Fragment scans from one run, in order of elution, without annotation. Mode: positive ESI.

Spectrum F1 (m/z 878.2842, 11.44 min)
213.1415 41
217.1047 282
218.1079 77
223.0617 75
237.0791 999
238.0785 410
239.0757 111
240.0894 53
283.0283 43
299.0620 51
311.0978 231
312.1006 115
385.1037 41
429.0922 76
534.1614 56
584.3445 54
778.5312 53
875.6125 43

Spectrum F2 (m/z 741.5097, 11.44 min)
261.2196 51
303.0140 59
307.2622 102
356.1482 54
402.3409 56
423.2680 118
429.2934 92
495.2532 46
533.3293 79
553.3424 70
603.5266 69
608.3874 62
652.7427 61
685.4199 99
737.4750 48
738.4971 93
739.5727 49
741.5045 999

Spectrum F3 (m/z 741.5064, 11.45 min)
187.1405 74
193.1224 62
194.1970 64
234.1783 58
261.2492 79
309.1327 83
331.1536 62
485.3330 98
574.3643 43
607.3793 29
608.4081 89
685.4520 108
724.5309 34
726.3365 35
741.5034 999

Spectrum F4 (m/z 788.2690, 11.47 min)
207.0683 54
237.0794 999
238.0814 290
239.0785 144
268.9997 57
311.1021 155
312.0943 131
355.0704 141
379.2694 80
496.2660 83
504.5078 54
551.3258 81
558.2638 76
663.4371 60
664.4826 61
709.4963 61
786.4715 61
786.6219 72

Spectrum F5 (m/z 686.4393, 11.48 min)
225.0414 15
286.2699 15
311.2968 16
382.9449 18
389.2432 14
406.2877 18
447.2785 14
496.2593 16
552.3182 18
552.3616 17
554.3518 16
578.3604 23
610.3878 17
626.7098 14
642.4041 21
671.5714 16
683.4398 14
686.4379 999

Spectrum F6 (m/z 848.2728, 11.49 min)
223.0670 181
225.0422 185
237.0812 149
281.0514 294
285.0076 181
286.0080 143
298.0907 359
299.0630 261
313.1096 146
341.0096 178
355.0716 999
356.0768 178
357.0659 298
358.0719 181
359.0310 557
371.1010 361
429.0887 279
430.0872 380

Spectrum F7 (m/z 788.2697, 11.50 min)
167.9937 123
197.0048 80
207.0686 139
222.0878 73
237.0765 999
238.0816 236
241.0420 84
285.0089 100
295.0971 101
296.0998 79
359.0305 88
373.0904 74
495.2624 130
551.3231 95
607.3940 107
698.4135 89
705.8726 133
785.5902 129

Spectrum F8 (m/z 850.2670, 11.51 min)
237.0784 140
266.9958 153
281.0619 95
286.0122 130
287.0046 214
299.0615 270
301.0698 95
341.0190 374
355.0700 999
356.0735 611
357.0693 312
359.0378 120
371.1042 104
372.0995 210
374.0857 113
429.0858 232
430.0921 118
445.1171 150

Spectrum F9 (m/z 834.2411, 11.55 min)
221.0867 526
225.0416 287
239.1043 392
267.0048 343
285.0132 450
287.0121 175
299.0639 506
326.9676 370
344.0104 208
355.0693 999
356.0736 349
357.0724 280
358.0730 417
359.0326 347
360.0252 325
415.0384 477
418.9898 267
476.0101 182

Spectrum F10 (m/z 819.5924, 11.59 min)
288.0960 103
309.1314 95
327.1505 83
396.3091 87
445.2903 101
501.3641 128
511.1679 134
563.3929 337
575.6041 108
601.5198 85
602.5128 103
759.5926 105
785.5215 116
793.4932 128
796.5180 87
817.5804 201
817.6252 141
819.5935 999

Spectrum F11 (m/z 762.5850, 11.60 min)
222.1329 118
233.1704 136
259.1620 140
302.0664 141
360.0309 113
383.2322 123
387.2799 150
408.2144 155
410.2546 125
448.3396 136
475.0159 130
492.3372 259
494.3568 209
504.0948 118
538.3391 141
604.4477 229
650.4605 382
762.5947 999

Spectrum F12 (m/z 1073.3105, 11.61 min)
223.0629 187
224.0631 116
281.0600 140
282.0544 193
285.0137 147
297.0827 163
300.0593 145
301.0473 97
355.0711 999
357.0679 352
359.0226 260
371.1060 906
373.0912 145
375.0905 139
415.0331 114
429.0888 437
445.1205 272
1018.2347 108

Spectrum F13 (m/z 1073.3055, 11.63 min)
221.0931 124
225.0477 179
297.0771 131
299.0613 999
300.0604 124
341.0140 176
355.0657 795
356.0707 269
357.0832 96
359.0279 205
371.1012 753
372.0934 184
416.0479 151
429.0900 898
430.1047 164
431.0857 317
445.1238 148
447.1244 295

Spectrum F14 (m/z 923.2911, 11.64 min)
223.0656 100
281.0526 142
285.0072 235
287.0072 85
297.0809 82
299.0623 355
300.0598 143
341.0209 83
355.0697 999
356.0682 303
357.0622 119
359.0272 337
371.1024 337
372.0940 101
373.0876 105
415.0356 73
429.0906 261
445.1274 86

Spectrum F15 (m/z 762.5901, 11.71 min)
239.0930 114
299.0618 105
369.2500 66
380.1988 66
392.2762 68
408.1989 78
448.3397 91
492.3357 86
494.3487 73
530.3831 58
606.1540 66
606.4789 117
607.4744 60
650.4634 347
651.4599 62
652.4657 82
760.5590 102
762.5885 999

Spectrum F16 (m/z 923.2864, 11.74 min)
285.0103 506
286.9895 500
299.0635 999
311.1184 440
355.0719 993
356.0684 593
357.1110 506
371.0963 759
373.0799 466
416.0387 553
417.0264 393
429.0863 906
430.0942 453
445.2366 433
602.5142 406
695.5498 420
755.4107 446
920.6529 366

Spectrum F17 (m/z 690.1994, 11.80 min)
225.0433 200
226.0458 300
239.0980 327
240.0967 293
287.0028 280
343.0193 236
344.0135 205
355.0672 273
357.0685 360
358.0719 225
359.0328 310
360.0334 354
361.0282 999
362.0292 877
363.0240 253
431.0894 342
432.0896 213
687.1334 215

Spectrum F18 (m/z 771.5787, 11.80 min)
231.2108 455
239.0978 400
265.1799 627
323.2949 999
324.2957 351
355.0806 448
408.2945 358
425.3026 344
447.2933 448
505.3481 765
505.4656 358
524.3936 496
583.4178 448
604.2185 538
653.4623 648
767.5661 351
769.1595 365
769.5206 407

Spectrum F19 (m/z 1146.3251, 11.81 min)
225.0399 149
281.0501 245
285.0068 259
299.0658 292
300.0694 123
355.0720 999
356.0709 414
357.0717 270
359.0234 550
371.1035 574
372.1073 359
415.0309 171
429.0880 517
429.1517 114
430.0892 410
431.0823 164
445.1150 130
503.1008 289

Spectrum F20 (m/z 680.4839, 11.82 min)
221.0850 178
225.0403 289
227.0233 82
239.0926 111
281.0522 130
285.0142 255
299.0684 149
341.0155 446
342.0166 83
355.0699 384
359.0294 999
373.0811 137
400.9910 194
415.0351 78
418.9980 83
429.0906 492
475.0087 134
677.4031 79

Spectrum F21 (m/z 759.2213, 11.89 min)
288.0131 515
313.1196 585
323.2056 546
344.1870 585
356.0718 827
359.0326 601
408.2044 617
415.0401 718
421.2178 874
427.3546 913
433.0411 460
448.3372 562
504.1165 460
520.3215 468
538.3373 531
563.3546 507
650.4907 999
727.9537 507

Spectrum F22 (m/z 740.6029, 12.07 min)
178.0598 103
193.0515 173
199.1507 96
211.0628 204
221.0446 340
222.0504 185
239.0568 999
240.0534 137
257.0650 121
307.2633 99
309.2739 103
339.2841 92
427.2704 89
601.5396 95
633.4310 106
697.4982 114
738.5546 113
738.6200 93

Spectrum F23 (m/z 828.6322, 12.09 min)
207.1326 172
223.1629 87
260.1394 52
300.9691 74
335.2097 52
340.2099 49
349.2726 59
368.2158 49
377.2784 49
391.2833 435
392.2873 80
575.4667 57
691.0433 61
703.0026 48
718.5290 49
734.4516 49
740.2957 56
828.6308 999

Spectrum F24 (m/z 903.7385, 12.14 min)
198.9777 46
226.0851 46
226.9512 235
294.9390 141
345.9929 46
357.9030 57
362.9261 286
410.8721 43
420.8847 61
424.8882 52
425.8767 47
430.9100 129
490.9002 45
498.9069 53
601.5285 53
623.4965 77
807.7794 45
903.7406 999

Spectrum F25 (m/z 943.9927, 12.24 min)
204.8951 136
211.9736 168
252.8567 141
416.1829 131
585.1765 139
595.1574 129
643.2736 171
679.8918 176
682.6332 235
684.6401 238
737.3746 175
766.4770 169
822.9133 171
878.5789 154
881.5784 152
894.7079 168
898.3370 159
943.9950 999

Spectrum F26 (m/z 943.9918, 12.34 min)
215.9221 90
224.9338 76
274.9492 81
284.9329 58
327.9093 58
330.8103 85
359.1329 112
389.9039 56
485.1564 61
550.2370 111
682.6324 79
742.5463 78
786.5363 61
834.4694 76
843.5646 80
921.5140 80
930.1035 55
943.9893 999

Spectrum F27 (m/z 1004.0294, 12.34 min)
204.0260 127
259.0528 95
286.9266 79
320.9614 103
362.8910 161
466.8437 108
508.8766 97
511.8090 101
534.8029 153
572.7392 95
578.8028 90
601.2292 92
609.6351 111
637.0589 106
682.6714 116
709.9463 101
943.9848 999
945.0198 162

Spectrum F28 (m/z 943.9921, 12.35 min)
201.9118 69
214.9169 87
230.8895 156
260.8871 68
324.9104 98
487.1686 73
515.3098 67
739.4915 173
802.7924 93
814.9468 71
821.5618 86
824.7028 74
891.9429 105
894.1916 119
901.5774 79
918.9529 81
922.0090 74
943.9958 999

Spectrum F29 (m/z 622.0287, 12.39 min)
192.8694 73
232.9238 75
241.0154 73
311.9398 100
331.0015 99
398.3378 77
455.9709 66
483.6759 67
492.1500 72
494.9712 76
503.6632 92
538.2336 68
540.0107 199
557.8123 76
569.6869 76
580.5838 77
618.5645 75
622.0264 999

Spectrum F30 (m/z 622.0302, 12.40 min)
226.8960 92
235.9002 110
285.8777 127
290.9312 178
297.9454 109
331.8472 139
400.7006 131
408.7104 124
414.0073 116
432.2475 106
439.1100 88
439.7666 201
476.6671 112
499.6889 136
540.0016 187
558.0328 94
584.6299 147
622.0255 999

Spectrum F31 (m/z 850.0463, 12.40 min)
208.9900 66
230.8900 89
244.9126 95
308.9258 94
410.8562 71
557.2030 177
557.6837 71
563.6866 98
572.6204 79
650.7567 65
685.5839 89
717.7354 73
721.8405 67
752.1019 127
777.8466 126
807.9990 999
808.9908 151
809.0422 108

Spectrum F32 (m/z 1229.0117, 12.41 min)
271.9079 97
321.9461 151
377.0317 94
377.1185 79
493.2696 75
632.3017 93
693.7851 86
713.0787 113
716.3594 99
751.3184 76
815.9163 83
922.0323 108
948.5486 94
1005.9543 103
1021.0145 100
1101.6206 131
1227.2140 113
1229.0105 999

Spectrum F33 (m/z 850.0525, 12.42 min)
214.9148 70
268.9481 70
274.8114 102
302.8271 74
519.8256 118
553.3029 113
591.0146 92
605.6412 125
639.8712 95
664.7271 106
666.2934 93
668.0909 74
671.6054 99
676.6514 80
737.4094 117
808.0046 999
808.1539 91
809.0071 532

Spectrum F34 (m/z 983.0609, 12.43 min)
251.8612 86
274.9906 95
288.9937 100
637.8169 89
671.1230 135
755.8272 147
769.7724 136
777.7800 92
782.0798 119
810.5342 110
813.9140 108
829.9427 156
843.1899 165
850.5167 96
922.0137 999
922.1161 103
923.0226 331
924.0463 125

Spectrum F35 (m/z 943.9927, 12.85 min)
307.2226 83
378.2829 72
528.9416 69
614.8993 75
622.1413 84
625.4218 58
637.7535 58
705.7783 49
721.6005 57
728.7957 59
733.7429 50
787.7872 63
793.6914 53
801.1337 53
813.6907 91
816.6907 107
851.9623 49
943.9938 999

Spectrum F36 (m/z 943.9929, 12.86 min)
379.4278 141
456.8416 55
463.0182 76
499.0042 84
524.4467 138
565.2964 63
576.7387 54
627.2305 65
639.0762 64
650.2899 96
677.0623 57
685.8616 59
759.0998 73
800.7570 70
849.9425 59
850.0491 61
863.7328 82
943.9896 999

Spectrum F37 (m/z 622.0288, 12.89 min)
268.9357 85
287.9610 98
301.9149 55
318.9206 111
337.2070 63
337.8464 73
345.9380 85
373.9774 61
378.8367 55
402.8745 59
410.3771 91
415.9724 112
436.8255 86
475.9859 62
514.8563 84
540.0126 210
558.0283 77
622.0278 999

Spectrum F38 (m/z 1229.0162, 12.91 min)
245.1205 91
780.6528 55
806.5437 128
839.9877 84
869.1552 121
920.0117 155
924.0040 95
932.4948 113
942.5671 117
943.0750 93
943.9766 186
992.5466 47
1010.5748 75
1045.7500 82
1096.9946 102
1121.9806 86
1229.0103 999

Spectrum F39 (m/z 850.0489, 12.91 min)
321.9327 84
367.9197 82
408.0203 53
414.7760 59
418.8448 71
478.8384 56
494.8395 54
543.7648 86
548.7347 52
578.8317 50
624.3579 58
646.8609 83
675.9685 52
683.9797 109
685.7583 50
742.7036 57
808.0065 999
809.0264 124

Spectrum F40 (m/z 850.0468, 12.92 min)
241.9935 85
437.8931 97
468.7564 110
523.9617 83
538.8737 127
614.6822 146
617.7889 110
650.8220 90
651.9221 137
652.8715 88
713.5446 117
744.7375 134
789.9551 170
808.0089 999
808.5483 114
809.0094 195
809.0604 171
846.7352 95

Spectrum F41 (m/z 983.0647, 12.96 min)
321.9339 56
331.1568 116
498.9048 99
620.6614 61
667.6405 83
680.7657 119
724.7329 89
740.5874 59
775.7977 102
779.8499 40
816.6194 71
922.0170 999
922.5671 50
924.0227 47
980.0261 130
981.0345 62

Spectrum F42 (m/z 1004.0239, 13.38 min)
191.0714 152
624.7271 124
625.9322 85
648.4992 74
727.9104 60
728.7522 63
818.6787 97
843.0610 63
870.6985 94
935.7886 63
944.0036 999
944.9857 225
945.0717 152
949.6310 49

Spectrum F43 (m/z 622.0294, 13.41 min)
191.9685 93
241.9410 63
297.0560 66
353.9584 60
362.0080 84
371.9302 63
377.8991 54
390.8821 56
424.9034 57
426.9336 59
433.7720 57
455.9798 56
475.9978 94
486.7557 89
519.7912 76
520.8347 54
540.0008 109
622.0337 999

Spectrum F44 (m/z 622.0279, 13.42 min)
285.9469 155
290.0109 105
293.1793 144
391.9925 97
414.9487 140
415.9946 105
418.8712 100
420.8875 123
430.1022 137
443.9345 94
455.9976 196
459.2251 84
475.3506 135
478.0185 98
540.0114 413
541.0074 132
550.7499 98
622.0312 999

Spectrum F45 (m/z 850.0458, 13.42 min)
409.0127 73
490.8386 46
502.0090 128
537.7899 125
541.8801 93
545.7525 52
572.2338 82
583.8813 59
641.8341 145
660.9099 155
706.6536 44
793.1631 82
808.0041 999
809.0065 180
809.9943 66

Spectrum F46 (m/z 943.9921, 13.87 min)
329.1633 104
468.3463 105
589.8234 94
599.9105 82
639.7499 85
653.0439 77
667.9943 133
683.8091 163
690.8483 110
696.8755 78
734.6046 63
738.0144 66
817.7692 136
827.3731 78
876.9774 64
921.9843 82
924.0214 80
944.0057 999

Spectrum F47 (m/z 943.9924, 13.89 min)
293.0643 100
353.9117 55
364.9966 82
527.8513 57
537.8442 64
584.8841 83
616.0328 52
634.1570 64
658.7479 63
686.7159 47
688.7372 80
718.6127 43
719.5770 53
724.8939 51
748.7227 57
797.7524 58
855.0671 69
943.9911 999

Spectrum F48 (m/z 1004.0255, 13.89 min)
307.1896 158
618.6529 80
650.8286 131
662.8940 94
672.8296 112
700.7311 83
710.9454 112
713.1137 151
753.1766 134
761.6968 107
773.7574 100
799.5643 89
811.4457 96
856.8397 185
922.0397 83
943.9952 999
944.9969 210
946.0089 88

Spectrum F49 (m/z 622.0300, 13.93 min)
321.1372 50
327.2657 71
340.7383 80
350.8413 73
351.9576 64
373.9587 60
384.8756 53
397.8990 58
415.9725 76
438.9163 44
442.7383 76
460.9099 44
477.9825 73
478.0138 88
514.2361 84
519.3011 98
540.0068 101
622.0291 999

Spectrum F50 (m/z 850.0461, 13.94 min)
288.9863 126
426.8263 65
448.1523 66
483.7635 62
512.8803 57
517.9655 89
540.8911 102
542.9801 148
576.5385 89
593.8784 74
608.7161 165
624.6823 105
634.7889 111
666.4417 203
683.8179 100
759.9365 57
808.0016 999
809.0300 95

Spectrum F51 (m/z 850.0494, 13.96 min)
300.8933 118
342.9468 110
368.9795 85
534.8774 80
543.8326 112
577.0529 66
640.8174 69
653.4100 111
675.9576 72
676.9841 87
686.6212 97
696.0087 88
698.8007 104
727.0180 65
792.9357 84
808.0054 999
808.9931 232
809.0690 72

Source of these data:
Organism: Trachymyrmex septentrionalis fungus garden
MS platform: maXis
Study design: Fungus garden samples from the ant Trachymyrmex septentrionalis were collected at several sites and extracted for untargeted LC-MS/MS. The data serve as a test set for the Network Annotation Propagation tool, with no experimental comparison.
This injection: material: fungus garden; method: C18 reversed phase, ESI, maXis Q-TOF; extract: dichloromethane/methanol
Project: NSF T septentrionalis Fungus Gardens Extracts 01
